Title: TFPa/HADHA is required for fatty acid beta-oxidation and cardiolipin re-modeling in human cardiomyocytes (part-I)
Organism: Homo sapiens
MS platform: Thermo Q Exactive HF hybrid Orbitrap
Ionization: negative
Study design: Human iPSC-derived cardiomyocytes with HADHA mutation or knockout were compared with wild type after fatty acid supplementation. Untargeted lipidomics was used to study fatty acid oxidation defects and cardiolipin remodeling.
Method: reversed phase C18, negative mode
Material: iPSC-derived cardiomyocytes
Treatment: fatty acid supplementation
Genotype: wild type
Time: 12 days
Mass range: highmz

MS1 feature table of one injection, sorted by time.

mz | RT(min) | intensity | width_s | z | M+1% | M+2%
1337.8677 | 6.41 | 7.1e4 | 4 | - | - | -
1293.1200 | 6.41 | 1.0e5 | 3 | - | - | -
1837.3277 | 6.41 | 8.9e4 | 3 | - | - | -
1476.1792 | 6.41 | 6.6e4 | 4 | 1 | 92 | -
1810.3094 | 6.41 | 5.3e4 | 3 | 1 | 114 | 68
1397.8904 | 6.41 | 3.4e4 | 4 | - | - | -
1474.1240 | 6.41 | 3.4e4 | 3 | 1 | 87 | -
1862.3393 | 6.41 | 2.6e4 | 3 | 1 | 99 | 61
1339.8751 | 6.41 | 2.2e4 | 4 | - | - | -
1383.8728 | 6.41 | 1.7e4 | 4 | - | - | -
1568.2116 | 6.42 | 2.2e4 | 3 | 1 | 98 | 49
1398.8951 | 6.42 | 2.8e4 | 4 | - | - | -
1486.0378 | 6.42 | 1.9e4 | 3 | 1 | 74 | 64
1515.0674 | 6.42 | 2.1e4 | 4 | - | - | -
1294.1234 | 6.43 | 9.7e4 | 3 | 1 | 45 | -
1478.1827 | 6.43 | 2.9e4 | 4 | - | - | -
1562.1858 | 6.43 | 5.7e4 | 3 | 1 | 79 | -
1588.1112 | 6.43 | 1.9e4 | 2 | - | - | -
1371.8809 | 6.43 | 2.6e4 | 4 | 1 | 86 | -
1564.1956 | 6.43 | 2.3e4 | 2 | 1 | 44 | -
1338.8715 | 6.44 | 5.4e4 | 4 | - | - | -
1584.1781 | 6.44 | 5.4e4 | 3 | 1 | 88 | 56
1311.8525 | 6.44 | 5.3e4 | 4 | 1 | 70 | 30
1592.1093 | 6.44 | 4.9e4 | 4 | 1 | 53 | -
1512.0556 | 6.44 | 3.9e4 | 3 | 1 | 108 | 105
1373.8428 | 6.44 | 3.5e4 | 4 | 1 | 89 | 84
1496.0996 | 6.44 | 3.0e4 | 5 | 1 | 94 | -
1537.0860 | 6.44 | 2.9e4 | 3 | - | - | -
1431.0870 | 6.44 | 2.6e4 | 3 | - | - | -
1347.8277 | 6.44 | 2.3e4 | 4 | - | - | -
1494.0906 | 6.44 | 1.7e4 | 4 | 1 | 67 | -
1366.1614 | 6.44 | 1.7e4 | 5 | 1 | 91 | 44
1591.1053 | 6.44 | 4.6e4 | 5 | - | - | -
1618.1259 | 6.45 | 2.8e4 | 3 | 1 | 67 | -
1536.0747 | 6.45 | 2.4e4 | 3 | - | - | -
1348.8305 | 6.45 | 1.8e4 | 3 | - | - | -
1502.1929 | 6.46 | 6.7e4 | 4 | 1 | 93 | 42
1590.1025 | 6.46 | 4.2e4 | 6 | - | - | -
1645.1234 | 6.46 | 1.7e4 | 3 | - | - | -
1571.1282 | 6.46 | 1.7e4 | 6 | - | - | -
1538.0681 | 6.47 | 8.1e4 | 3 | 1 | 99 | 101
1500.1389 | 6.47 | 6.8e4 | 6 | - | - | -
1520.1085 | 6.47 | 3.7e4 | 4 | - | - | -
1545.1126 | 6.47 | 2.4e4 | 3 | 1 | 85 | -
1614.1310 | 6.47 | 2.1e4 | 4 | 1 | 93 | -
1638.0942 | 6.47 | 2.0e4 | 4 | - | - | -
1453.0704 | 6.47 | 1.7e4 | 5 | - | - | -
1562.1044 | 6.47 | 7.5e4 | 3 | - | - | -
1564.0958 | 6.47 | 6.5e4 | 4 | 1 | 123 | 89
1522.1173 | 6.47 | 4.9e4 | 6 | 1 | 84 | -
1237.8474 | 6.47 | 1.9e4 | 3 | - | - | -
1518.1067 | 6.47 | 4.3e4 | 4 | - | - | -
1489.1479 | 6.47 | 1.9e4 | 3 | - | - | -
1544.1071 | 6.47 | 4.1e4 | 3 | - | - | -
1639.0996 | 6.47 | 2.2e4 | 3 | 1 | 60 | -
1579.1860 | 6.48 | 4.1e4 | 3 | 1 | 45 | 14
1644.1264 | 6.48 | 1.9e4 | 5 | - | - | -
1563.1102 | 6.48 | 6.5e4 | 3 | - | - | -
1588.1151 | 6.48 | 2.8e4 | 4 | - | - | -
1521.1066 | 6.48 | 2.5e4 | 4 | - | - | -
1496.1365 | 6.48 | 2.2e4 | 1 | - | - | -
1537.1781 | 6.48 | 2.1e4 | 4 | - | - | -
1530.1281 | 6.49 | 7.0e4 | 5 | 1 | 98 | -
1701.2884 | 6.49 | 6.8e4 | 3 | - | - | -
1606.0942 | 6.49 | 4.1e4 | 3 | 1 | 92 | 97
1519.1149 | 6.49 | 3.7e4 | 4 | - | - | -
1496.1487 | 6.49 | 2.5e4 | 1 | 1 | 97 | -
1570.1201 | 6.49 | 2.5e4 | 6 | - | - | -
1624.1289 | 6.49 | 1.7e4 | 2 | 1 | 115 | -
1646.1060 | 6.49 | 1.6e4 | 3 | 1 | 90 | -
1535.1592 | 6.49 | 9.4e4 | 4 | 1 | 54 | -
1630.1335 | 6.49 | 5.4e4 | 3 | 1 | 89 | 86
1556.1272 | 6.49 | 4.0e4 | 4 | 1 | 98 | 64
1487.1528 | 6.49 | 3.9e4 | 7 | 1 | 68 | -
1611.1223 | 6.49 | 2.6e4 | 3 | 1 | 105 | 79
1589.1115 | 6.49 | 2.2e4 | 7 | - | - | -
1576.1676 | 6.49 | 8.5e4 | 3 | 1 | 80 | 59
1457.1084 | 6.49 | 5.9e4 | 7 | - | - | -
1598.1493 | 6.49 | 3.0e4 | 3 | 1 | 118 | -
1552.1646 | 6.50 | 1.1e5 | 3 | 1 | 90 | 43
1435.1272 | 6.50 | 1.1e5 | 5 | 1 | 45 | 13
1616.1619 | 6.50 | 9.4e4 | 3 | 1 | 101 | 59
1700.2848 | 6.50 | 6.8e4 | 4 | - | - | -
1574.1548 | 6.50 | 5.4e4 | 3 | 1 | 97 | -
1702.2935 | 6.50 | 4.0e4 | 3 | 1 | 43 | 16
1524.1286 | 6.50 | 4.2e4 | 4 | 1 | 79 | -
1768.3132 | 6.50 | 2.0e4 | 2 | - | - | -
1502.1545 | 6.51 | 5.6e4 | 3 | 1 | 78 | 40
1602.2054 | 6.51 | 5.5e4 | 5 | 1 | 69 | 35
1600.1762 | 6.51 | 4.3e4 | 4 | - | - | -
1627.2183 | 6.51 | 2.9e4 | 2 | 1 | 63 | 56
1236.0979 | 6.51 | 2.4e4 | 2 | 1 | 76 | 39
1705.2411 | 6.51 | 2.1e4 | 2 | 1 | 99 | 99
1759.2515 | 6.52 | 1.7e4 | 2 | 1 | 109 | 55
1691.2645 | 6.52 | 1.1e5 | 2 | 1 | 101 | 61
1677.2470 | 6.52 | 4.6e4 | 2 | 1 | 85 | 53
1667.2248 | 6.52 | 3.5e4 | 2 | 1 | 102 | 94
1563.2235 | 6.52 | 2.7e4 | 4 | 1 | 84 | -
1383.8724 | 6.52 | 2.5e4 | 4 | 1 | 94 | 42
1673.2506 | 6.52 | 1.7e4 | 2 | 1 | 151 | -
1293.1193 | 6.52 | 9.6e4 | 3 | 1 | 86 | 41
1530.2302 | 6.52 | 8.1e4 | 3 | 1 | 112 | 84
1617.2687 | 6.52 | 7.6e4 | 3 | 1 | 110 | 58
1323.8509 | 6.52 | 5.5e4 | 4 | 1 | 89 | 43
1375.0963 | 6.52 | 5.3e4 | 6 | 1 | 88 | 57
1601.2092 | 6.52 | 5.1e4 | 4 | - | - | -
1598.2499 | 6.52 | 4.7e4 | 3 | 1 | 97 | -
1490.1901 | 6.52 | 4.5e4 | 4 | - | - | -
1559.2532 | 6.52 | 4.2e4 | 5 | 1 | 31 | -
1582.2595 | 6.52 | 3.9e4 | 3 | - | - | -
1606.2619 | 6.52 | 3.4e4 | 3 | 1 | 93 | -
1580.2535 | 6.52 | 3.2e4 | 3 | 1 | 69 | -
1447.1384 | 6.52 | 2.9e4 | 3 | 1 | 93 | 60
1649.2463 | 6.52 | 2.9e4 | 3 | 1 | 119 | 86
1364.1465 | 6.52 | 2.6e4 | 2 | 1 | 62 | -
1631.2507 | 6.52 | 2.3e4 | 3 | 1 | 99 | -
1479.9870 | 6.52 | 2.0e4 | 9 | - | - | -
1341.9637 | 6.52 | 1.9e4 | 3 | 1 | 88 | 64
1227.8763 | 6.52 | 1.7e4 | 4 | 1 | 83 | -
1445.1296 | 6.52 | 1.6e4 | 3 | - | - | -
1554.2794 | 6.54 | 3.2e4 | 4 | 1 | 43 | -
1489.1872 | 6.54 | 4.8e4 | 3 | - | - | -
1699.3658 | 6.54 | 2.1e4 | 5 | 1 | 94 | -
1515.2234 | 6.54 | 1.3e5 | 4 | 1 | 100 | -
1519.2435 | 6.54 | 1.1e5 | 4 | 1 | 34 | -
1355.8773 | 6.54 | 7.7e4 | 4 | - | - | -
1738.3407 | 6.54 | 7.3e4 | 4 | 1 | 105 | -
1539.2630 | 6.54 | 6.0e4 | 4 | - | - | -
1491.2097 | 6.54 | 5.7e4 | 4 | - | - | -
1361.1461 | 6.54 | 5.4e4 | 2 | 1 | 100 | 49
1677.8627 | 6.54 | 4.7e4 | 2 | 1 | 67 | 33
1834.3577 | 6.54 | 4.7e4 | 4 | 1 | 111 | 65
1415.8988 | 6.54 | 4.5e4 | 4 | 1 | 77 | -
1320.1385 | 6.54 | 4.3e4 | 4 | 1 | 53 | 45
1565.2347 | 6.54 | 3.9e4 | 5 | 1 | 81 | -
1820.3370 | 6.54 | 3.5e4 | 5 | 1 | 99 | -
1392.1757 | 6.54 | 3.5e4 | 3 | 1 | 94 | -
1843.4227 | 6.54 | 3.2e4 | 4 | 1 | 126 | 87
1443.1205 | 6.54 | 3.2e4 | 3 | 1 | 99 | -
1603.2238 | 6.54 | 2.6e4 | 5 | - | - | -
1679.3720 | 6.54 | 2.6e4 | 3 | - | - | -
1818.4130 | 6.54 | 2.6e4 | 3 | 1 | 65 | -
1757.3454 | 6.54 | 2.4e4 | 5 | - | - | -
1614.2868 | 6.54 | 2.3e4 | 4 | - | - | -
1493.2253 | 6.54 | 2.1e4 | 3 | 1 | 29 | -
1670.8557 | 6.54 | 2.1e4 | 3 | - | - | -
1595.2782 | 6.54 | 2.1e4 | 5 | - | - | -
1848.3727 | 6.54 | 2.1e4 | 4 | 1 | 105 | 80
1269.1182 | 6.54 | 2.0e4 | 2 | 1 | 102 | -
1786.3531 | 6.54 | 1.9e4 | 3 | - | - | -
1710.3543 | 6.54 | 1.9e4 | 5 | - | - | -
1706.8517 | 6.54 | 1.9e4 | 3 | 2 | 248 | -
1343.1349 | 6.54 | 1.9e4 | 3 | 1 | 72 | -
1830.4013 | 6.54 | 1.8e4 | 3 | 1 | 49 | -
1561.2372 | 6.54 | 1.7e4 | 4 | 1 | 82 | -
1682.3287 | 6.54 | 1.7e4 | 1 | - | - | -
1706.3556 | 6.55 | 4.0e4 | 4 | 1 | 121 | 84
1553.2744 | 6.55 | 3.1e4 | 4 | - | - | -
1828.3380 | 6.55 | 2.5e4 | 4 | 1 | 97 | -
1661.8322 | 6.55 | 2.4e4 | 3 | - | - | -
1357.8831 | 6.55 | 2.4e4 | 5 | 1 | 47 | -
1674.8436 | 6.55 | 2.2e4 | 4 | - | - | -
1684.8712 | 6.55 | 2.1e4 | 3 | 1 | 146 | -
1714.8411 | 6.55 | 1.8e4 | 3 | - | - | -
1772.3492 | 6.55 | 1.7e4 | 5 | - | - | -
1579.9778 | 6.55 | 1.6e4 | 8 | - | - | -
1810.3876 | 6.55 | 1.9e4 | 2 | 1 | 90 | -
1784.3273 | 6.55 | 1.8e4 | 2 | 1 | 86 | -
1642.3433 | 6.55 | 1.7e4 | 3 | 1 | 77 | -
1356.8804 | 6.56 | 5.6e4 | 4 | - | - | -
1540.2667 | 6.56 | 5.6e4 | 4 | - | - | -
1319.1348 | 6.56 | 5.0e4 | 4 | - | - | -
1594.2702 | 6.56 | 4.4e4 | 6 | - | - | -
1756.3496 | 6.56 | 4.2e4 | 5 | - | - | -
1678.3684 | 6.56 | 3.8e4 | 3 | - | - | -
1624.3480 | 6.56 | 3.4e4 | 3 | 1 | 104 | 53
1664.8561 | 6.56 | 3.4e4 | 3 | 1 | 139 | 63
1675.3653 | 6.56 | 2.9e4 | 4 | 1 | 44 | 71
1660.8384 | 6.56 | 2.8e4 | 4 | - | - | -
1842.3557 | 6.56 | 2.2e4 | 4 | - | - | -
1492.2214 | 6.56 | 4.1e4 | 4 | - | - | -
1671.8578 | 6.56 | 3.3e4 | 3 | 1 | 107 | 109
1401.1117 | 6.56 | 2.9e4 | 3 | 1 | 93 | 56
1702.3581 | 6.56 | 2.8e4 | 1 | - | - | -
1418.1929 | 6.56 | 2.2e4 | 3 | 1 | 110 | -
1473.1561 | 6.56 | 2.1e4 | 3 | - | - | -
1784.3552 | 6.56 | 2.1e4 | 4 | - | - | -
1707.8472 | 6.56 | 2.0e4 | 3 | 1 | 44 | -
1613.7857 | 6.56 | 1.9e4 | 4 | 1 | 60 | -
1394.1853 | 6.56 | 1.8e4 | 4 | 1 | 62 | -
1664.3342 | 6.57 | 7.0e4 | 5 | 1 | 76 | 54
1709.3510 | 6.57 | 2.2e4 | 5 | - | - | -
1723.3365 | 6.57 | 1.8e4 | 3 | - | - | -
1658.8519 | 6.57 | 2.3e4 | 3 | 1 | 109 | -
1527.2573 | 6.57 | 2.2e4 | 4 | - | - | -
1703.3742 | 6.57 | 2.0e4 | 4 | 1 | 50 | -
1995.1180 | 6.57 | 1.7e4 | 3 | - | - | -
1600.7783 | 6.57 | 1.6e4 | 3 | 1 | 57 | -
1598.3330 | 6.57 | 3.5e4 | 4 | - | - | -
1474.1571 | 6.57 | 1.9e4 | 3 | - | - | -
1333.1504 | 6.58 | 4.5e4 | 2 | - | - | -
1638.3098 | 6.58 | 4.3e4 | 5 | 1 | 50 | 30
1513.2462 | 6.58 | 4.0e4 | 4 | 1 | 103 | -
1621.3318 | 6.58 | 3.7e4 | 4 | - | - | -
1690.3520 | 6.58 | 3.6e4 | 4 | - | - | -
1680.3442 | 6.58 | 2.9e4 | 4 | - | - | -
1822.3554 | 6.58 | 2.8e4 | 5 | 1 | 72 | -
1771.3538 | 6.58 | 2.7e4 | 6 | - | - | -
1307.1339 | 6.58 | 2.6e4 | 2 | 1 | 83 | 83
1731.3129 | 6.58 | 2.4e4 | 5 | - | - | -
1802.3149 | 6.58 | 2.2e4 | 5 | 1 | 91 | -
1693.3383 | 6.58 | 2.0e4 | 2 | 1 | 86 | 84
1826.3357 | 6.58 | 1.7e4 | 4 | - | - | -
1774.3348 | 6.58 | 1.6e4 | 5 | 1 | 83 | -
1785.3661 | 6.58 | 1.6e4 | 2 | - | - | -
1712.3271 | 6.58 | 5.3e4 | 4 | 1 | 112 | -
1816.3381 | 6.58 | 2.4e4 | 4 | - | - | -
1651.8469 | 6.58 | 2.2e4 | 2 | 2 | 109 | -
1657.8552 | 6.58 | 1.8e4 | 3 | - | - | -
1334.1540 | 6.59 | 4.2e4 | 2 | 1 | 52 | -
1599.3359 | 6.59 | 3.5e4 | 3 | - | - | -
1528.2624 | 6.59 | 2.4e4 | 4 | 1 | 47 | -
1649.3331 | 6.59 | 1.8e4 | 4 | - | - | -
1714.3390 | 6.60 | 9.0e4 | 4 | 1 | 74 | 73
1700.3282 | 6.60 | 7.6e4 | 4 | 1 | 108 | 75
1729.3300 | 6.60 | 6.7e4 | 4 | - | - | -
1745.3265 | 6.60 | 5.4e4 | 6 | 1 | 55 | 37
1808.3437 | 6.60 | 4.3e4 | 4 | 1 | 100 | 75
1681.3416 | 6.60 | 3.5e4 | 4 | 1 | 87 | 70
1794.3262 | 6.60 | 3.2e4 | 4 | 1 | 109 | 95
1703.3040 | 6.60 | 2.6e4 | 4 | 1 | 91 | 53
1782.3368 | 6.60 | 2.5e4 | 5 | 1 | 102 | 92
1575.2044 | 6.60 | 2.1e4 | 4 | 1 | 89 | -
1657.2978 | 6.60 | 2.1e4 | 5 | - | - | -
1824.3428 | 6.60 | 1.9e4 | 6 | 1 | 117 | -
1811.3144 | 6.60 | 1.9e4 | 3 | 1 | 86 | -
1758.3223 | 6.60 | 1.8e4 | 5 | 1 | 85 | 79
1622.3207 | 6.60 | 1.8e4 | 2 | - | - | -
1732.3007 | 6.60 | 1.8e4 | 5 | 1 | 81 | 50
1776.3151 | 6.60 | 1.7e4 | 4 | 1 | 88 | -
1804.3192 | 6.60 | 1.7e4 | 3 | - | - | -
1608.2941 | 6.60 | 4.8e4 | 4 | - | - | -
1730.3072 | 6.60 | 3.8e4 | 5 | - | - | -
1693.2745 | 6.61 | 2.1e4 | 2 | 1 | 94 | -
1721.2915 | 6.62 | 2.1e4 | 3 | - | - | -
1665.3087 | 6.62 | 2.3e4 | 2 | - | - | -
1556.2884 | 6.62 | 2.2e4 | 3 | 1 | 94 | 48
1626.2215 | 6.62 | 2.0e4 | 4 | 1 | 96 | 64
1593.2702 | 6.69 | 3.0e4 | 4 | - | - | -
1595.2775 | 6.69 | 1.7e4 | 3 | - | - | -
1212.8234 | 6.73 | 1.7e4 | 4 | - | - | -
1588.2899 | 6.78 | 2.2e4 | 3 | 1 | 57 | -
1547.1868 | 6.78 | 1.7e4 | 4 | - | - | -
1587.2795 | 6.79 | 2.7e4 | 4 | - | - | -
1678.2961 | 6.79 | 1.9e4 | 3 | 1 | 64 | -
1595.2830 | 6.79 | 8.6e4 | 3 | 1 | 100 | 48
1554.1865 | 6.79 | 8.4e4 | 3 | 1 | 99 | 51
1363.8846 | 6.79 | 8.2e4 | 4 | - | - | -
1576.1674 | 6.79 | 7.3e4 | 4 | 1 | 95 | 54
1593.2717 | 6.79 | 6.0e4 | 3 | 1 | 51 | -
1580.2004 | 6.79 | 4.0e4 | 4 | - | - | -
1582.2663 | 6.79 | 3.9e4 | 4 | 1 | 125 | 44
1423.9109 | 6.79 | 3.8e4 | 4 | 1 | 84 | 41
1365.8914 | 6.79 | 3.0e4 | 4 | 1 | 36 | 13
1644.1351 | 6.79 | 2.2e4 | 4 | - | - | -
1464.9662 | 6.79 | 2.0e4 | 7 | - | - | -
1655.2429 | 6.80 | 1.6e4 | 3 | 1 | 65 | 27
1564.1950 | 6.80 | 7.6e4 | 2 | - | - | -
1677.2779 | 6.80 | 2.3e4 | 4 | - | - | -
1565.2483 | 6.80 | 5.8e4 | 1 | - | - | -
1667.1685 | 6.80 | 1.8e4 | 3 | 1 | 108 | -
1584.1711 | 6.80 | 1.3e5 | 3 | 1 | 107 | 58
1364.8880 | 6.80 | 6.2e4 | 4 | - | - | -
1581.2042 | 6.80 | 4.1e4 | 3 | - | - | -
1643.1334 | 6.80 | 2.3e4 | 4 | - | - | -
1674.2771 | 6.80 | 2.2e4 | 4 | - | - | -
1609.2814 | 6.80 | 2.1e4 | 4 | - | - | -
1463.9618 | 6.80 | 2.1e4 | 13 | - | - | -
1670.1523 | 6.80 | 2.0e4 | 4 | 1 | 60 | -
1592.2700 | 6.81 | 1.1e5 | 3 | - | - | -
1569.2698 | 6.81 | 3.6e4 | 3 | 1 | 89 | 58
1602.1809 | 6.81 | 3.2e4 | 4 | 1 | 92 | -
1666.1686 | 6.81 | 2.1e4 | 3 | - | - | -
1409.8904 | 6.81 | 1.9e4 | 4 | - | - | -
1642.1281 | 6.82 | 2.2e4 | 4 | - | - | -
1649.2423 | 6.82 | 2.4e4 | 3 | 1 | 84 | 76
1608.2799 | 6.82 | 2.4e4 | 4 | - | - | -
1610.1840 | 6.82 | 2.2e4 | 3 | 1 | 96 | 59
1675.2642 | 6.82 | 1.7e4 | 4 | 1 | 88 | -
1564.2492 | 6.82 | 1.2e5 | 2 | 1 | 107 | 63
1480.8999 | 6.82 | 6.8e4 | 4 | 1 | 43 | -
1377.8502 | 6.82 | 6.2e4 | 4 | - | - | -
1402.8691 | 6.82 | 5.1e4 | 4 | 1 | 34 | 11
1374.1652 | 6.82 | 4.8e4 | 3 | 1 | 88 | 41
1672.2731 | 6.82 | 3.6e4 | 4 | 1 | 112 | -
1588.1909 | 6.82 | 3.1e4 | 3 | 1 | 82 | -
1604.1907 | 6.82 | 2.7e4 | 2 | 1 | 67 | -
1646.2597 | 6.82 | 2.2e4 | 3 | 1 | 108 | 106
1468.8904 | 6.82 | 2.0e4 | 4 | - | - | -
1453.8735 | 6.82 | 1.8e4 | 4 | - | - | -
1616.2895 | 6.82 | 1.8e4 | 3 | 1 | 106 | -
1401.8661 | 6.84 | 1.0e5 | 4 | - | - | -
1405.8572 | 6.84 | 9.4e4 | 4 | 1 | 83 | 40
1479.8977 | 6.84 | 8.1e4 | 4 | - | - | -
1455.8530 | 6.84 | 6.4e4 | 4 | 1 | 84 | 69
1395.8276 | 6.84 | 5.4e4 | 4 | - | - | -
1451.8636 | 6.84 | 5.2e4 | 4 | 1 | 82 | -
1359.8497 | 6.84 | 4.9e4 | 4 | 1 | 80 | 39
1441.8444 | 6.84 | 3.1e4 | 4 | - | - | -
1487.8623 | 6.84 | 2.8e4 | 4 | 1 | 81 | 38
1482.8716 | 6.84 | 2.6e4 | 4 | 1 | 85 | 34
1433.8025 | 6.84 | 2.2e4 | 4 | - | - | -
1378.8512 | 6.84 | 2.0e4 | 4 | - | - | -
1497.8569 | 6.84 | 1.8e4 | 3 | 1 | 81 | -
1443.8408 | 6.84 | 1.6e4 | 4 | 1 | 72 | -
1396.8302 | 6.85 | 3.9e4 | 4 | - | - | -
1501.8808 | 6.85 | 3.2e4 | 3 | 1 | 85 | -
1477.8299 | 6.85 | 1.8e4 | 3 | - | - | -
1434.8030 | 6.85 | 1.7e4 | 4 | - | - | -
1431.8031 | 6.86 | 2.3e4 | 4 | 1 | 88 | -
1442.8472 | 6.86 | 2.5e4 | 3 | - | - | -
1254.7755 | 7.02 | 1.7e4 | 4 | - | - | -
1276.8170 | 7.04 | 8.9e4 | 4 | 1 | 70 | 26
1262.8000 | 7.04 | 6.1e4 | 4 | 1 | 72 | 27
1239.2821 | 7.04 | 4.7e4 | 3 | 1 | 82 | 68
1264.3018 | 7.04 | 4.0e4 | 3 | 1 | 109 | -
1249.3110 | 7.04 | 3.8e4 | 3 | 1 | 71 | 46
1237.2830 | 7.04 | 3.0e4 | 3 | 1 | 114 | -
1252.7733 | 7.04 | 2.9e4 | 4 | 1 | 76 | -
1465.9768 | 7.04 | 2.2e4 | 10 | - | - | -
1358.8238 | 7.04 | 2.0e4 | 3 | 1 | 79 | 28
1284.7803 | 7.04 | 1.9e4 | 4 | 1 | 70 | -
1344.8068 | 7.04 | 1.8e4 | 4 | 1 | 82 | 29
1216.7947 | 7.04 | 5.5e4 | 4 | 1 | 71 | 27
1298.7984 | 7.05 | 2.9e4 | 4 | 1 | 78 | -
1247.3115 | 7.05 | 2.9e4 | 3 | 1 | 109 | -
1339.8846 | 7.05 | 2.0e4 | 4 | 1 | 74 | -
1220.1528 | 7.06 | 7.9e4 | 4 | 1 | 85 | -
1222.1551 | 7.07 | 5.5e4 | 4 | - | - | -
1349.1837 | 7.08 | 5.4e4 | 3 | 1 | 91 | 43
1536.1733 | 7.08 | 1.9e4 | 3 | 1 | 97 | -
1223.1557 | 7.08 | 3.1e4 | 4 | 1 | 42 | -
1514.1926 | 7.09 | 2.1e4 | 3 | 1 | 89 | 52
1715.4132 | 7.21 | 2.1e4 | 3 | - | - | -
1597.3007 | 7.22 | 4.9e4 | 4 | - | - | -
1714.3929 | 7.22 | 2.1e4 | 4 | - | - | -
1830.3613 | 7.23 | 1.7e4 | 4 | 1 | 110 | -
1664.3574 | 7.23 | 1.1e5 | 4 | 1 | 112 | 91
1266.1462 | 7.23 | 1.0e5 | 3 | 1 | 89 | 39
1770.4101 | 7.23 | 7.7e4 | 3 | 1 | 107 | 85
1598.3042 | 7.23 | 4.7e4 | 4 | 1 | 63 | 27
1838.3966 | 7.23 | 4.0e4 | 4 | 1 | 102 | 78
1746.3660 | 7.23 | 3.8e4 | 4 | 1 | 102 | -
1543.2934 | 7.23 | 2.9e4 | 3 | 1 | 91 | 47
1349.1531 | 7.23 | 2.6e4 | 3 | 1 | 46 | -
1628.3789 | 7.23 | 2.5e4 | 3 | 1 | 91 | 56
1557.3068 | 7.23 | 1.6e4 | 3 | 1 | 117 | 60
1756.3895 | 7.23 | 1.2e5 | 3 | 1 | 114 | 65
1742.3742 | 7.23 | 3.7e4 | 3 | 1 | 110 | 56
1710.3874 | 7.23 | 3.0e4 | 3 | 1 | 109 | 83
1824.3692 | 7.23 | 2.4e4 | 4 | 1 | 101 | 73
1722.3119 | 7.23 | 1.7e4 | 4 | 1 | 103 | -
1348.1504 | 7.24 | 3.1e4 | 3 | - | - | -
1365.8996 | 7.44 | 1.7e4 | 5 | - | - | -
1448.2418 | 7.46 | 1.6e4 | 3 | - | - | -
1330.2142 | 7.47 | 1.2e5 | 3 | 1 | 90 | 75
1294.2379 | 7.47 | 6.9e4 | 3 | 1 | 92 | 45
1354.2590 | 7.47 | 2.8e4 | 3 | 1 | 109 | 55
1268.2223 | 7.48 | 3.5e4 | 3 | 1 | 97 | 51
1304.1986 | 7.48 | 6.1e4 | 3 | 1 | 92 | 76
1321.3301 | 7.48 | 3.0e4 | 3 | 1 | 128 | -
1339.3210 | 7.50 | 4.9e4 | 3 | 1 | 105 | 84
1313.3003 | 7.50 | 3.8e4 | 3 | 1 | 83 | -
1338.3202 | 7.50 | 3.6e4 | 4 | - | - | -
1311.3012 | 7.50 | 2.4e4 | 4 | 1 | 120 | -
1315.3015 | 7.51 | 2.4e4 | 4 | 1 | 68 | -
1367.9057 | 7.59 | 4.0e4 | 4 | 1 | 83 | 42
1417.9197 | 7.62 | 2.1e4 | 6 | 1 | 82 | -
1415.9029 | 7.75 | 1.7e4 | 10 | 1 | 80 | -
1393.9206 | 7.75 | 4.1e4 | 11 | 1 | 86 | 40
1419.9376 | 7.79 | 1.1e5 | 6 | 1 | 81 | -
1443.9290 | 7.79 | 1.8e4 | 10 | - | - | -
1421.9442 | 7.80 | 4.1e4 | 6 | - | - | -
1442.9224 | 7.80 | 3.1e4 | 6 | - | - | -
1412.3415 | 7.91 | 4.2e4 | 3 | 1 | 128 | -
1385.3212 | 7.91 | 2.7e4 | 3 | 1 | 131 | -
1391.9027 | 7.96 | 4.6e4 | 6 | - | - | -
1434.9614 | 7.96 | 2.0e4 | 5 | - | - | -
1420.9373 | 7.98 | 1.3e5 | 9 | - | - | -
1369.9207 | 7.98 | 1.3e5 | 6 | 1 | 83 | 39
1441.9172 | 7.98 | 5.5e4 | 7 | 1 | 79 | -
1392.9062 | 7.98 | 4.1e4 | 6 | - | - | -
1433.9564 | 7.98 | 2.5e4 | 5 | - | - | -
1518.9528 | 7.99 | 1.1e5 | 5 | - | - | -
1517.9485 | 8.01 | 1.3e5 | 6 | - | - | -
1525.8916 | 8.01 | 3.1e4 | 3 | 1 | 90 | -
1499.9071 | 8.02 | 4.8e4 | 2 | 1 | 103 | -
1477.8778 | 8.02 | 4.1e4 | 4 | - | - | -
1544.9668 | 8.02 | 1.8e4 | 5 | 1 | 44 | -
1557.8711 | 8.02 | 1.8e4 | 2 | 1 | 81 | -
